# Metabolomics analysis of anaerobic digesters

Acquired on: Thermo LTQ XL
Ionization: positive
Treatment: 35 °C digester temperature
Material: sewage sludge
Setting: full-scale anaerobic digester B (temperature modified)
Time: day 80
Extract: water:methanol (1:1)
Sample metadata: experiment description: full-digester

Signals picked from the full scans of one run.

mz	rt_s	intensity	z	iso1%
332.058	595	2.9e5	-	-
81.987	595	4.8e4	-	-
316.063	595	3.1e4	-	-
306.050	595	9.4e3	-	-
507.328	595	8.2e3	-	-
60.044	596	3.6e5	-	-
435.250	596	1.9e4	-	-
299.036	596	1.6e4	-	-
326.067	597	4.9e4	-	-
164.113	597	4.3e4	-	-
183.047	597	1.5e4	-	-
286.107	598	3.9e4	-	-
593.200	598	1.1e4	-	-
122.964	598	9.8e3	-	-
493.649	598	7.5e3	-	-
60.044	598	4.1e5	-	-
130.158	598	8.1e4	-	-
288.117	598	2.7e4	-	-
156.041	598	1.5e4	-	-
307.042	598	1.0e4	-	-
308.095	599	2.4e5	1	8
224.070	599	4.3e4	-	-
104.992	599	3.2e4	-	-
286.127	599	1.4e4	-	-
620.398	599	1.4e4	-	-
553.209	599	1.2e4	-	-
636.372	599	1.2e4	-	-
198.950	599	7.8e3	-	-
406.202	599	7.5e3	-	-
123.091	600	2.2e5	-	-
140.001	600	1.1e5	-	-
197.059	601	3.0e4	-	-
212.087	601	2.2e4	-	-
150.094	601	1.5e4	-	-
263.178	602	9.8e4	-	-
281.189	602	7.0e4	-	-
609.175	602	2.2e4	-	-
363.005	602	1.8e4	-	-
165.109	603	2.3e5	1	4
449.216	603	7.7e4	-	-
343.018	603	2.6e4	-	-
330.151	603	2.6e4	-	-
158.985	603	8.1e3	-	-
342.027	604	2.9e4	-	-
286.098	604	1.3e4	-	-
247.058	604	1.2e4	-	-
401.036	604	1.1e4	-	-
303.056	605	8.3e4	-	-
269.099	605	1.5e4	-	-
327.045	605	1.1e4	-	-
303.047	606	3.6e4	-	-
303.040	606	3.3e4	-	-
502.372	606	2.3e4	-	-
303.143	606	2.0e4	-	-
146.099	606	1.1e4	-	-
598.417	606	1.1e4	-	-
151.096	606	1.0e4	-	-
303.090	606	3.1e4	-	-
320.072	606	1.8e4	-	-
307.059	607	2.6e4	-	-
605.127	608	3.4e5	1	17
321.090	608	3.3e4	-	-
324.085	608	1.3e4	-	-
60.044	609	2.7e5	-	-
630.668	609	2.3e4	-	-
613.638	609	1.3e4	-	-
82.096	609	1.0e4	-	-
303.085	610	5.5e4	-	-
303.092	610	4.5e4	-	-
362.104	610	1.5e4	-	-
303.060	611	2.1e5	1	28
320.085	611	8.2e4	-	-
286.107	611	5.5e4	-	-
146.093	611	1.9e4	-	-
189.123	611	1.7e4	-	-
320.065	611	1.3e4	-	-
195.122	611	1.2e4	-	-
303.076	612	2.1e5	1	9
320.103	612	8.9e4	-	-
320.087	612	8.9e4	-	-
101.071	612	2.6e4	-	-
320.115	612	2.2e4	-	-
303.094	613	2.8e4	-	-
361.120	613	1.7e4	-	-
60.044	614	3.3e5	-	-
303.061	614	1.1e5	-	-
268.103	614	7.4e4	-	-
304.063	614	6.0e4	-	-
320.112	614	2.3e4	-	-
224.070	614	1.6e4	-	-
194.505	614	1.5e4	-	-
84.649	614	9.2e3	-	-
370.295	614	2.2e4	-	-
303.026	614	1.5e4	-	-
164.106	615	5.9e4	-	-
643.083	615	2.3e4	-	-
306.263	615	1.2e4	-	-
435.250	615	1.1e4	-	-
77.070	615	1.0e4	-	-
303.087	616	4.4e4	-	-
